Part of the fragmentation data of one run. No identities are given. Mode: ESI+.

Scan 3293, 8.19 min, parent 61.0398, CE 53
51.1429;35 / 52.1071;31 / 52.6432;29 / 52.6989;33 / 53.9024;33 / 61.0399;1000

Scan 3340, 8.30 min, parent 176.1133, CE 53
57.0524;31 / 85.0745;48 / 98.0778;75 / 100.0934;51 / 101.0694;114 / 111.0812;424 / 129.1048;1000 / 176.1136;40

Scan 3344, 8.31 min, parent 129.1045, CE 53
56.9913;28 / 57.0523;54 / 83.0597;43 / 91.9459;28 / 92.0050;31 / 98.0779;151 / 100.0933;77 / 101.0693;213 / 111.0648;108 / 111.0812;586
129.1047;1000

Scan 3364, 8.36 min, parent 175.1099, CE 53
84.0712;47 / 91.9998;91 / 92.0062;62 / 97.0745;64 / 100.0659;85 / 110.0779;386 / 111.0811;49 / 128.1013;1000 / 129.1051;85 / 139.0766;31

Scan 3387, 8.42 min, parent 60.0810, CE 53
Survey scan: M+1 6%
60.0447;45 / 60.0811;1000

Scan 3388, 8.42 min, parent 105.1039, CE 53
58.0655;189 / 59.0688;266 / 60.0811;701 / 61.0844;1000

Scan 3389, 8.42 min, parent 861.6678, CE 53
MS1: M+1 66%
60.0811;442 / 104.1071;1000 / 861.6694;364

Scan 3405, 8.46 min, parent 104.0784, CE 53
58.0655;255 / 59.0733;50 / 60.0811;1000

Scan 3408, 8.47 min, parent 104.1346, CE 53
58.0655;255 / 59.0733;48 / 60.0811;1000

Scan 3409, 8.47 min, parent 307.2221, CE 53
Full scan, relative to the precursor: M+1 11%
58.0655;53 / 60.0811;226 / 104.1071;1000

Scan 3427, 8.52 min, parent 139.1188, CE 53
92.1103;1000 / 139.1191;31

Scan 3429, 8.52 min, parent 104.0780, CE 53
58.0655;264 / 59.0732;56 / 60.0811;1000

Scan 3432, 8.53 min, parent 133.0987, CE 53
86.0965;209 / 87.0998;1000

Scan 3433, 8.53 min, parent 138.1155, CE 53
91.1070;1000 / 91.1130;179 / 92.0024;32 / 92.1102;245

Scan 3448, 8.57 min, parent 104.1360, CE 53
58.0655;263 / 59.0733;55 / 60.0811;1000

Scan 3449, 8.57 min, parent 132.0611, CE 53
86.0965;1000

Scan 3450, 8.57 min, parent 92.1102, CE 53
52.0186;183 / 52.4188;136 / 54.4985;133 / 57.8336;141 / 62.0488;136 / 68.3575;129 / 70.7331;124 / 77.5627;131 / 81.1220;150 / 87.4767;139
92.1105;1000

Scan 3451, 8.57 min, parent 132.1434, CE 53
86.0965;1000

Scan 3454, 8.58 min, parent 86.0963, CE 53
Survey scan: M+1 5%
59.5836;1000

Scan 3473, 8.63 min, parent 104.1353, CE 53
58.0655;268 / 59.0732;52 / 60.0811;1000

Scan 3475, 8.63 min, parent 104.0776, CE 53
58.0655;263 / 59.0732;53 / 60.0811;1000

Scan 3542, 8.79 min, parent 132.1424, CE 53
69.0701;178 / 86.0965;1000

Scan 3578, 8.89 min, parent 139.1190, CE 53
74.0867;153 / 92.1103;1000

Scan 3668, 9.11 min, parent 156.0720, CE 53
60.0569;1000 / 63.0177;856 / 77.0275;75 / 78.0673;47 / 91.0399;83 / 107.0655;181 / 109.0634;525 / 138.0487;335 / 156.0724;91

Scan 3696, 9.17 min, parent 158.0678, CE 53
60.0569;1000 / 63.0177;55 / 65.0134;834 / 77.0276;48 / 90.9140;44 / 92.0036;57 / 93.0356;62 / 107.0655;121 / 109.0637;74 / 111.0593;526
112.1127;56 / 140.0443;244 / 140.0536;51 / 158.0677;89

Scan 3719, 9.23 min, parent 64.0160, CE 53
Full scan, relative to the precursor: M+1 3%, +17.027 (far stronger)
54.4369;448 / 57.9602;386 / 60.4837;442 / 64.0185;1000

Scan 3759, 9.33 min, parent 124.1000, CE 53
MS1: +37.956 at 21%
59.0680;50 / 70.9896;37 / 77.0913;1000 / 81.0526;75 / 92.0028;95 / 96.0448;43 / 118.1558;44

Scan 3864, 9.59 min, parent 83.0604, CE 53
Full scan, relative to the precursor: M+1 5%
73.6756;426 / 83.0606;1000

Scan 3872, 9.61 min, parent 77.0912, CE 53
57.0524;36 / 59.0680;1000 / 60.0569;78 / 61.0647;356 / 77.0913;606

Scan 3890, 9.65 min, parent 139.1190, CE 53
74.0870;102 / 92.1103;1000 / 121.0399;163 / 139.1195;42

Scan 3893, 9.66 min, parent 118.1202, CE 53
55.0546;245 / 57.0577;48 / 72.0809;1000

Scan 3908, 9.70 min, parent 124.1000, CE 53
59.0680;335 / 61.0647;49 / 77.0913;1000

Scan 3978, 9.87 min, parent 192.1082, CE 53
57.0524;30 / 70.0555;119 / 98.0778;1000 / 101.0694;432 / 111.0651;61 / 114.0728;149 / 127.0761;324 / 130.0677;390 / 145.0997;775 / 151.0616;154
156.0743;103 / 174.0851;334 / 192.1087;56

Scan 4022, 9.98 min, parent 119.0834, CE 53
58.0655;689 / 59.0690;1000 / 59.0734;278 / 60.0704;63 / 60.0766;478 / 73.0842;86

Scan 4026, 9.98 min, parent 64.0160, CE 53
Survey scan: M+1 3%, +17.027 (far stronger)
64.0184;1000

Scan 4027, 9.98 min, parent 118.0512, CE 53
58.0655;1000 / 59.0733;435 / 72.0809;48

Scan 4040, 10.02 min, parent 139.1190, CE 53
74.0867;112 / 92.1103;1000 / 95.0686;63 / 111.0635;47 / 139.1195;42

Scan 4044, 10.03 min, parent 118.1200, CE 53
58.0655;1000 / 59.0733;460 / 72.0809;31

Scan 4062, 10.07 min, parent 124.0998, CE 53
59.0680;351 / 61.0648;50 / 77.0913;1000

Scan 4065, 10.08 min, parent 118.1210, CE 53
58.0655;1000 / 59.0733;456

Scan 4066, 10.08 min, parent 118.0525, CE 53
58.0655;1000 / 59.0733;441

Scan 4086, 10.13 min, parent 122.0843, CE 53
75.0757;1000 / 122.0845;180

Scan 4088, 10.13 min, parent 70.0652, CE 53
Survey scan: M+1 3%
68.0498;23 / 70.0653;1000

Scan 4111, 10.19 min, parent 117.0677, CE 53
70.0653;275 / 71.0686;1000

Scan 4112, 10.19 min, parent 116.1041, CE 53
70.0653;1000

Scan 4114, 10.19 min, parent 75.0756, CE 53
73.0601;23 / 75.0757;1000

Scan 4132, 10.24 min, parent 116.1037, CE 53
70.0653;1000

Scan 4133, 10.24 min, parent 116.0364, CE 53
70.0653;1000

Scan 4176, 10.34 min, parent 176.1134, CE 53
57.0522;30 / 85.0743;41 / 98.0778;53 / 100.0932;48 / 101.0693;121 / 111.0811;306 / 129.1047;1000 / 176.1134;31

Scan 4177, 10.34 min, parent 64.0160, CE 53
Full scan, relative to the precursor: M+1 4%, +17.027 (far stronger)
62.3961;265 / 64.0185;1000

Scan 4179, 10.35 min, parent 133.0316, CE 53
61.0110;70 / 70.0734;88 / 86.0965;223 / 87.0262;82 / 87.0998;1000 / 133.0319;40

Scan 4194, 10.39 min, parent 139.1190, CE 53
61.0647;32 / 74.0867;124 / 92.1103;1000 / 139.1196;31

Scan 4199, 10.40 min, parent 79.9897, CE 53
62.3300;1000 / 62.5218;994

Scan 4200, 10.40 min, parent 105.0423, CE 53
58.0654;38 / 59.0688;88 / 64.0160;46 / 69.0336;42 / 70.0370;343 / 87.0441;103 / 87.0635;241 / 88.0475;1000

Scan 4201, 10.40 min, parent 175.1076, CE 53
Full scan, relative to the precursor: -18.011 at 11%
55.0546;199 / 72.0809;1000 / 86.0603;55 / 86.0967;155 / 88.1032;43 / 92.0011;57 / 116.0705;42 / 118.0864;337 / 128.1015;133 / 129.1023;268
134.1070;53 / 175.1080;87

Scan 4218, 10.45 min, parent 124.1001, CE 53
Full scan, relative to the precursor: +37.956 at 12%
59.0680;312 / 61.0647;51 / 77.0914;1000 / 81.0528;34

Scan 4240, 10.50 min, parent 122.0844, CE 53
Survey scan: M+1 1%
75.0757;1000 / 105.0700;39 / 122.0845;191

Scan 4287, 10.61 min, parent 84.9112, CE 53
84.9114;1000

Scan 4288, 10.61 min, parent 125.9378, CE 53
84.9113;1000

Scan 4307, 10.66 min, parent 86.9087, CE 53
86.9088;1000

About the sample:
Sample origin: Mus musculus
Mass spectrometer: Thermo Q Exactive Orbitrap
Material: duodenum intestinal content
Treatment: intracerebroventricular leptin
Time: 4 h after injection
Dose: 3 µg per mouse
This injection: sample source: Intestinal content; chromatography: HILIC; Merck SeQuant ZIC-HILIC (150 x 2.1 mm, 5 µm)
Project: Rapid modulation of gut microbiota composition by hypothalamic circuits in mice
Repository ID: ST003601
